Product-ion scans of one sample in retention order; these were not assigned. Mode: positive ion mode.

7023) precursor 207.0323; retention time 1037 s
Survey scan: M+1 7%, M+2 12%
60.056 (999), 95.085 (549), 116.965 (316), 149.096 (440), 168.118 (354), 184.126 (373), 207.032 (766)

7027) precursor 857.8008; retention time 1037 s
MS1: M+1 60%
81.070 (443), 83.085 (365), 91.998 (553), 93.951 (372), 135.116 (472), 168.876 (357), 228.808 (326), 282.999 (384), 337.752 (353), 505.653 (387), 558.515 (999), 752.534 (350), 818.494 (413)

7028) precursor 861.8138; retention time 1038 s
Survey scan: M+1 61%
67.054 (742), 81.069 (474), 83.085 (592), 94.063 (489), 95.085 (821), 96.089 (492), 108.927 (523), 117.938 (603), 222.814 (487), 266.195 (546), 562.534 (999), 794.884 (560), 814.561 (590)

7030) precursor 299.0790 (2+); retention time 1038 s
268.997 (31), 283.048 (93), 285.027 (190), 301.058 (999)

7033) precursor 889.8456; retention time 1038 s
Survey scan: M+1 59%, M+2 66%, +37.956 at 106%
69.070 (405), 83.085 (395), 89.121 (254), 142.180 (312), 247.940 (286), 279.070 (270), 590.557 (999)

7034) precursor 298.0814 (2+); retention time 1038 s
91.057 (24), 267.999 (29), 282.050 (92), 284.030 (167), 300.062 (999)

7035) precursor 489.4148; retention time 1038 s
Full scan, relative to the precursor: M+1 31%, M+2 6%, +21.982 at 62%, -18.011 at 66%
53.917 (803), 54.047 (687), 62.014 (781), 78.911 (909), 89.002 (833), 156.137 (973), 366.321 (999)

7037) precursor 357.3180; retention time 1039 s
61.010 (67), 75.026 (46), 77.005 (136), 93.037 (41), 95.016 (999), 105.036 (35), 117.072 (58), 123.041 (41), 209.079 (61), 277.036 (36)

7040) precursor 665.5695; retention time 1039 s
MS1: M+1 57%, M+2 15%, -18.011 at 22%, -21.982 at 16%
88.999 (298), 89.106 (223), 100.112 (999), 111.889 (248), 157.817 (238), 303.186 (248), 381.383 (635), 383.398 (954), 506.602 (289), 647.644 (379), 665.570 (380)

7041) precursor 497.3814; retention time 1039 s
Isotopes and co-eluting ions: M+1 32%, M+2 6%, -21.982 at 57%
57.997 (407), 79.021 (367), 303.166 (484), 319.899 (476), 356.007 (542), 356.312 (592), 497.380 (999)

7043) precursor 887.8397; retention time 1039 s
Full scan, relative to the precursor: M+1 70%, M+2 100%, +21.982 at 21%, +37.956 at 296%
81.070 (348), 91.998 (685), 95.085 (398), 241.031 (253), 588.554 (999), 696.848 (340), 706.718 (325), 797.868 (299)

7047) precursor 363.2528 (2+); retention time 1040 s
57.070 (921), 99.116 (27), 104.992 (53), 112.718 (20), 149.023 (999), 164.920 (24), 167.034 (21), 356.359 (23)

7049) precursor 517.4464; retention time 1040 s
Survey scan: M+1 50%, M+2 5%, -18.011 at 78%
137.057 (903), 161.862 (765), 203.810 (850), 314.743 (999)

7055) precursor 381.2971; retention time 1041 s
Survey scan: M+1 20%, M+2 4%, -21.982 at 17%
104.011 (219), 219.125 (239), 295.323 (269), 297.131 (279), 381.296 (999)

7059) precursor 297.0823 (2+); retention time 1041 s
73.047 (22), 91.057 (29), 225.042 (23), 266.998 (33), 281.050 (100), 283.030 (185), 299.061 (999)

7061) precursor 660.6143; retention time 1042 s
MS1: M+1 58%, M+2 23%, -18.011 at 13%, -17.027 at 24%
120.138 (70), 121.154 (73), 135.919 (72), 144.141 (78), 153.003 (215), 155.019 (160), 171.014 (999), 173.935 (80), 194.770 (70), 391.306 (332), 643.584 (271)

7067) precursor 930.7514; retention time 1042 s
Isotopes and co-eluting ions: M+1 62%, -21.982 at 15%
81.070 (799), 95.086 (999), 173.966 (553), 257.264 (562), 511.535 (613), 624.699 (600)

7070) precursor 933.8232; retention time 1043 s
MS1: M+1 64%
81.070 (511), 169.220 (519), 215.236 (595), 234.789 (694), 268.742 (525), 588.551 (999)

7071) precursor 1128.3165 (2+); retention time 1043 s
78.357 (147), 82.874 (178), 89.490 (155), 91.057 (521), 121.149 (192), 123.890 (173), 149.045 (295), 152.401 (177), 162.150 (206), 167.055 (504), 174.283 (191), 221.083 (189), 225.042 (512), 239.095 (959), 285.010 (498), 299.061 (999), 304.672 (221), 344.976 (210), 355.068 (779), 359.029 (933), 418.996 (242), 429.086 (292), 567.067 (203), 914.500 (247)

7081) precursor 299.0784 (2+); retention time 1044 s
91.057 (32), 227.040 (22), 268.996 (36), 283.049 (110), 285.027 (176), 301.059 (999)

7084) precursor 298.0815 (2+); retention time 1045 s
91.057 (21), 226.043 (23), 267.999 (32), 282.051 (84), 284.030 (209), 300.062 (999)

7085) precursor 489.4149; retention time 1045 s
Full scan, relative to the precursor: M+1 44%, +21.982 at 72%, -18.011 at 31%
50.942 (670), 80.058 (832), 144.127 (991), 386.684 (999)

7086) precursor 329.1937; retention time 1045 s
55.955 (61), 59.049 (62), 98.984 (999), 123.041 (231), 133.072 (70), 164.920 (260), 183.062 (139), 234.764 (77), 255.119 (182), 329.195 (162)

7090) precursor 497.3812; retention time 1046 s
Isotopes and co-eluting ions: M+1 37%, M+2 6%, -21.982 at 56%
75.982 (428), 90.936 (449), 91.991 (999), 103.061 (520)

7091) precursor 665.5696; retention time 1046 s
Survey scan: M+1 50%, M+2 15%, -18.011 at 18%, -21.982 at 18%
100.111 (582), 117.138 (529), 127.865 (380), 146.939 (477), 167.040 (491), 172.046 (459), 190.087 (421), 332.132 (463), 381.384 (999), 383.398 (909), 482.889 (526), 647.635 (601)

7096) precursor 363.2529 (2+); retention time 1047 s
54.270 (29), 57.070 (877), 57.501 (24), 59.113 (23), 83.604 (24), 86.990 (28), 104.992 (88), 144.194 (30), 144.205 (33), 149.023 (999), 162.007 (26), 260.078 (36), 322.032 (33)

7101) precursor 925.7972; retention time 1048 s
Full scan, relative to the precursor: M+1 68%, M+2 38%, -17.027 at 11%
71.079 (586), 81.070 (716), 95.085 (951), 111.111 (582), 154.066 (618), 166.988 (566), 279.234 (604), 385.348 (590), 580.530 (999), 598.392 (666), 724.357 (673)

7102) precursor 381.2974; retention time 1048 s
62.982 (377), 73.093 (335), 164.922 (410), 317.755 (365), 349.381 (382), 355.274 (402), 381.297 (999)

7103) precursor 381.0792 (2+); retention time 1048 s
50.170 (850), 60.346 (804), 62.982 (881), 66.349 (832), 76.426 (848), 78.434 (844), 79.742 (926), 82.148 (834), 120.004 (881), 282.425 (999), 319.263 (994)

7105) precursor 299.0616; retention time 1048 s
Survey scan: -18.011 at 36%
62.982 (71), 73.046 (115), 75.043 (59), 89.017 (69), 91.057 (75), 135.002 (148), 267.017 (67), 268.996 (187), 283.048 (623), 285.027 (999), 299.061 (271)

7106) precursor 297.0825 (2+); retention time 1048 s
73.047 (21), 91.057 (31), 225.042 (23), 266.998 (33), 281.050 (110), 283.030 (187), 299.061 (999)

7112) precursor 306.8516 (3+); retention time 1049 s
164.920 (999), 171.013 (24), 306.851 (207), 786.188 (21)

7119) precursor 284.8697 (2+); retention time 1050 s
62.982 (25), 164.920 (999), 303.054 (32)

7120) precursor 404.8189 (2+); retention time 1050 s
164.920 (999), 284.869 (155), 306.851 (175)

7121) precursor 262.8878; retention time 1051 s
224.962 (778), 244.879 (999)

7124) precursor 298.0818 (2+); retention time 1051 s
267.999 (32), 282.051 (110), 284.030 (195), 300.061 (999)

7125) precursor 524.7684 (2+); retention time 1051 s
58.706 (21), 85.291 (24), 107.385 (20), 121.116 (26), 164.920 (950), 165.620 (22), 174.640 (26), 180.606 (24), 284.869 (541), 306.851 (999), 340.073 (23), 355.918 (24), 356.111 (30), 404.816 (49), 426.800 (44)

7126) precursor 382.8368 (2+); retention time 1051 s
142.938 (56), 164.920 (999), 262.887 (31), 284.869 (200)

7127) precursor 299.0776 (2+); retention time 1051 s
227.040 (21), 268.996 (31), 283.048 (97), 285.028 (183), 301.059 (999)

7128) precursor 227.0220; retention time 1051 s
62.982 (412), 79.109 (501), 109.064 (837), 121.101 (570), 123.080 (999), 169.085 (607), 208.867 (573)

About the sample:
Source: Homo sapiens
Instrument: Thermo Q Exactive Orbitrap
Run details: genotype: wild type; treatment: 13C3 serine tracer; strain: A549; material: lung cancer cells; method: reversed phase C18, positive mode; time: 24 hours
Data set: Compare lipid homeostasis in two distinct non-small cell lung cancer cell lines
